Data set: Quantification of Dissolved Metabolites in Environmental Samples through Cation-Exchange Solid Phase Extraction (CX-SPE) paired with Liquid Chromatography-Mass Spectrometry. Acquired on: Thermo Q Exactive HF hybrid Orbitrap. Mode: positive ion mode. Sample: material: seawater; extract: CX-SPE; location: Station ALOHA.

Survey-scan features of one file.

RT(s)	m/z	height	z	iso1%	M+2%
867	461.030	4.2e4	-	-	-
867	237.054	3.2e4	-	-	-
867	85.051	2.1e4	-	-	-
867	100.051	2.0e4	-	-	-
867	148.112	1.9e4	-	-	-
867	103.095	1.8e4	-	-	-
867	121.076	1.7e4	-	-	-
867	224.983	1.7e4	-	-	-
868	74.061	1.6e5	-	-	-
868	486.915	9.1e4	-	-	-
868	112.062	7.6e4	-	-	-
868	96.056	7.3e4	-	-	-
868	682.029	5.9e4	-	-	-
868	590.890	5.2e4	1	24	-
868	120.056	3.6e4	-	-	-
868	144.081	2.2e4	-	-	-
868	108.045	2.2e4	-	-	-
868	220.028	2.1e4	-	-	-
868	106.066	2.1e4	-	-	-
868	494.017	1.8e4	-	-	-
868	151.050	1.8e4	-	-	-
868	464.933	1.7e4	-	-	-
869	458.053	1.0e5	-	-	-
869	578.003	2.4e4	-	-	-
869	524.904	2.0e4	-	-	-
869	456.074	2.0e4	-	-	-
869	382.888	1.8e4	-	-	-
869	344.932	1.8e4	-	-	-
869	86.097	1.7e4	-	-	-
869	70.041	2.4e4	-	-	-
870	60.067	1.1e5	-	-	-
870	120.066	2.5e4	-	-	-
870	157.074	1.8e4	-	-	-
870	118.117	1.8e4	-	-	-
872	366.914	1.4e5	-	-	-
872	582.918	2.0e4	-	-	-
872	612.873	1.7e4	-	-	-
874	358.942	5.5e4	-	-	-
874	380.924	5.2e4	-	-	-
875	388.896	4.9e4	-	-	-
875	166.975	2.6e4	-	-	-
875	140.959	1.9e4	-	-	-
876	164.930	2.3e4	-	-	-
877	234.918	6.9e4	-	-	-
877	274.911	3.1e4	-	-	-
877	400.888	2.2e4	-	-	-
877	500.874	1.7e4	-	-	-
878	142.948	2.1e4	-	-	-
878	186.912	1.7e4	-	-	-
879	262.913	3.6e4	-	-	-
879	230.917	2.0e4	-	-	-
880	196.941	7.0e4	-	-	-
880	268.926	3.8e4	-	-	-
880	346.055	3.7e4	-	-	-
880	302.905	2.4e4	-	-	-
880	227.176	2.3e4	-	-	-
880	303.987	1.7e4	-	-	-
881	262.960	3.0e4	-	-	-
881	290.908	2.3e4	-	-	-
881	338.872	1.7e4	-	-	-
882	276.898	9.9e4	-	-	-
882	134.967	9.6e4	-	-	-
882	298.880	6.6e4	-	-	-
882	270.885	3.9e4	-	-	-
882	388.875	2.6e4	-	-	-
882	172.923	2.4e4	-	-	-
882	254.916	2.3e4	-	-	-
882	310.878	1.9e4	-	-	-
882	368.037	1.8e4	-	-	-
883	166.916	3.3e4	-	-	-
883	382.909	2.5e4	-	-	-
884	180.895	6.9e4	-	-	-
884	396.847	3.0e4	-	-	-
884	418.829	2.0e4	-	-	-
884	466.004	1.9e4	-	-	-
886	105.045	4.3e4	-	-	-
886	376.008	1.8e4	-	-	-
887	306.852	7.7e4	-	-	-
887	300.844	2.6e4	-	-	-
887	220.887	2.1e4	-	-	-
887	495.958	1.7e4	-	-	-
888	204.913	1.2e5	-	-	-
888	346.844	2.3e4	-	-	-
888	164.107	1.8e4	-	-	-
889	272.144	1.0e5	1	14	-
889	207.109	9.5e4	-	-	-
889	404.819	9.3e4	-	-	-
889	524.769	4.5e4	-	-	-
889	426.802	2.3e4	-	-	-
889	180.109	2.1e4	-	-	-
889	286.866	1.8e4	-	-	-
890	354.027	1.3e5	1	10	12
890	304.899	1.0e5	-	-	-
890	473.976	7.9e4	-	-	-
890	296.046	6.8e4	-	-	-
890	424.848	6.5e4	-	-	-
890	593.925	4.4e4	-	-	-
890	189.020	3.0e4	-	-	-
890	544.797	2.7e4	-	-	-
890	591.404	2.2e4	-	-	-
